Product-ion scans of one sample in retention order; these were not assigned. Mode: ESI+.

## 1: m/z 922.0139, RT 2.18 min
mass=301.072; rel_int=3 | mass=622.011; rel_int=3 | mass=922.017; rel_int=100.

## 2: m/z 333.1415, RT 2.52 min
mass=210.039; rel_int=5 | mass=227.120; rel_int=26 | mass=228.103; rel_int=5 | mass=245.131; rel_int=10 | mass=246.123; rel_int=7 | mass=254.039; rel_int=5 | mass=255.116; rel_int=27 | mass=257.115; rel_int=5 | mass=272.084; rel_int=5 | mass=273.125; rel_int=100 | mass=274.103; rel_int=16 | mass=274.128; rel_int=13 | mass=275.114; rel_int=7 | mass=315.131; rel_int=23 | mass=316.135; rel_int=8 | mass=327.084; rel_int=5.

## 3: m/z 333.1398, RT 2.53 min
mass=97.107; rel_int=5 | mass=173.070; rel_int=4 | mass=213.093; rel_int=4 | mass=220.921; rel_int=4 | mass=226.997; rel_int=4 | mass=227.118; rel_int=17 | mass=228.099; rel_int=6 | mass=229.093; rel_int=5 | mass=242.081; rel_int=5 | mass=244.115; rel_int=5 | mass=245.132; rel_int=12 | mass=255.116; rel_int=16 | mass=273.122; rel_int=100 | mass=274.084; rel_int=12 | mass=274.126; rel_int=21 | mass=275.112; rel_int=11 | mass=280.043; rel_int=5 | mass=315.129; rel_int=24.

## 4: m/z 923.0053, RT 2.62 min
mass=301.070; rel_int=100 | mass=302.074; rel_int=22 | mass=303.070; rel_int=10 | mass=923.014; rel_int=16.

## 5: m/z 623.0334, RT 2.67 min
mass=204.973; rel_int=4 | mass=287.947; rel_int=5 | mass=289.943; rel_int=6 | mass=329.958; rel_int=4 | mass=331.950; rel_int=10 | mass=349.970; rel_int=4 | mass=351.962; rel_int=9 | mass=353.960; rel_int=5 | mass=393.971; rel_int=21 | mass=413.976; rel_int=12 | mass=415.970; rel_int=16 | mass=455.986; rel_int=19 | mass=457.979; rel_int=6 | mass=475.999; rel_int=19 | mass=477.988; rel_int=37 | mass=478.989; rel_int=5 | mass=540.005; rel_int=100 | mass=541.010; rel_int=11 | mass=558.017; rel_int=31 | mass=559.013; rel_int=5 | mass=623.032; rel_int=87.

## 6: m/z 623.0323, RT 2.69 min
mass=125.992; rel_int=7 | mass=269.938; rel_int=6 | mass=287.946; rel_int=4 | mass=289.942; rel_int=9 | mass=290.924; rel_int=6 | mass=291.939; rel_int=4 | mass=329.953; rel_int=4 | mass=331.952; rel_int=13 | mass=351.962; rel_int=11 | mass=353.951; rel_int=7 | mass=373.967; rel_int=5 | mass=393.970; rel_int=26 | mass=395.965; rel_int=6 | mass=413.975; rel_int=17 | mass=415.973; rel_int=16 | mass=455.988; rel_int=20 | mass=457.988; rel_int=6 | mass=475.992; rel_int=29 | mass=477.990; rel_int=40 | mass=478.987; rel_int=6 | mass=540.006; rel_int=100 | mass=541.008; rel_int=14 | mass=558.017; rel_int=33 | mass=559.022; rel_int=5 | mass=623.032; rel_int=87.

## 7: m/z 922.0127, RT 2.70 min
mass=226.023; rel_int=5 | mass=301.006; rel_int=5 | mass=301.074; rel_int=79 | mass=302.034; rel_int=4 | mass=302.071; rel_int=7 | mass=303.071; rel_int=5 | mass=790.008; rel_int=3 | mass=790.989; rel_int=5 | mass=922.014; rel_int=100.

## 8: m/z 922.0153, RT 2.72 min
mass=301.075; rel_int=26 | mass=790.000; rel_int=2 | mass=832.085; rel_int=3 | mass=922.018; rel_int=100.

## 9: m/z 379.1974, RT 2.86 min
mass=123.082; rel_int=5 | mass=124.071; rel_int=15 | mass=126.092; rel_int=10 | mass=136.073; rel_int=26 | mass=138.091; rel_int=9 | mass=149.009; rel_int=5 | mass=164.070; rel_int=100 | mass=165.080; rel_int=5 | mass=166.087; rel_int=6 | mass=172.082; rel_int=5 | mass=172.112; rel_int=5 | mass=178.087; rel_int=5 | mass=182.080; rel_int=24 | mass=200.143; rel_int=4 | mass=217.063; rel_int=4 | mass=221.090; rel_int=13 | mass=239.102; rel_int=8 | mass=243.056; rel_int=4 | mass=243.087; rel_int=8 | mass=288.121; rel_int=6 | mass=289.158; rel_int=6 | mass=307.160; rel_int=4 | mass=313.140; rel_int=4 | mass=331.228; rel_int=5.

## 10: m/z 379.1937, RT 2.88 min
mass=101.031; rel_int=4 | mass=124.057; rel_int=6 | mass=124.078; rel_int=22 | mass=126.087; rel_int=10 | mass=136.072; rel_int=14 | mass=138.098; rel_int=4 | mass=152.073; rel_int=5 | mass=164.032; rel_int=8 | mass=164.071; rel_int=100 | mass=165.068; rel_int=7 | mass=166.089; rel_int=5 | mass=172.093; rel_int=7 | mass=182.079; rel_int=27 | mass=184.109; rel_int=5 | mass=195.108; rel_int=5 | mass=198.073; rel_int=4 | mass=207.019; rel_int=5 | mass=211.097; rel_int=4 | mass=221.092; rel_int=15 | mass=239.108; rel_int=9 | mass=243.076; rel_int=5 | mass=243.097; rel_int=7 | mass=244.094; rel_int=7 | mass=255.109; rel_int=5 | mass=269.129; rel_int=4 | mass=344.122; rel_int=4.

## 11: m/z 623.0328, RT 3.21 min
mass=269.940; rel_int=4 | mass=287.949; rel_int=7 | mass=289.942; rel_int=9 | mass=291.938; rel_int=4 | mass=292.919; rel_int=4 | mass=329.956; rel_int=8 | mass=331.954; rel_int=15 | mass=333.950; rel_int=6 | mass=351.957; rel_int=10 | mass=353.951; rel_int=5 | mass=373.962; rel_int=6 | mass=393.968; rel_int=26 | mass=395.967; rel_int=6 | mass=413.977; rel_int=16 | mass=415.971; rel_int=21 | mass=455.989; rel_int=24 | mass=457.985; rel_int=8 | mass=475.995; rel_int=23 | mass=477.991; rel_int=41 | mass=478.979; rel_int=4 | mass=540.007; rel_int=100 | mass=541.009; rel_int=11 | mass=558.017; rel_int=37 | mass=559.021; rel_int=4 | mass=623.031; rel_int=93.

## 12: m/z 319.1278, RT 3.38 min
mass=136.074; rel_int=9 | mass=173.066; rel_int=5 | mass=184.116; rel_int=9 | mass=186.081; rel_int=8 | mass=198.092; rel_int=5 | mass=200.099; rel_int=8 | mass=201.101; rel_int=5 | mass=212.107; rel_int=16 | mass=213.065; rel_int=5 | mass=213.097; rel_int=9 | mass=214.084; rel_int=8 | mass=214.112; rel_int=8 | mass=215.081; rel_int=12 | mass=215.116; rel_int=14 | mass=226.076; rel_int=7 | mass=227.078; rel_int=12 | mass=227.116; rel_int=5 | mass=228.051; rel_int=6 | mass=228.092; rel_int=22 | mass=229.097; rel_int=17 | mass=229.137; rel_int=9 | mass=230.102; rel_int=5 | mass=240.084; rel_int=8 | mass=241.093; rel_int=19 | mass=242.105; rel_int=12 | mass=243.112; rel_int=53 | mass=244.114; rel_int=7 | mass=255.116; rel_int=8 | mass=256.102; rel_int=8 | mass=256.131; rel_int=7 | mass=257.066; rel_int=5 | mass=257.128; rel_int=62 | mass=258.111; rel_int=49 | mass=259.114; rel_int=8 | mass=285.122; rel_int=100 | mass=286.125; rel_int=7.

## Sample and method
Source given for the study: animalia
MS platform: maXis
Preparation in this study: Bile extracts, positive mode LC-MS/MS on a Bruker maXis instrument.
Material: bile
Method: positive mode LC-MS/MS, maXis
Study: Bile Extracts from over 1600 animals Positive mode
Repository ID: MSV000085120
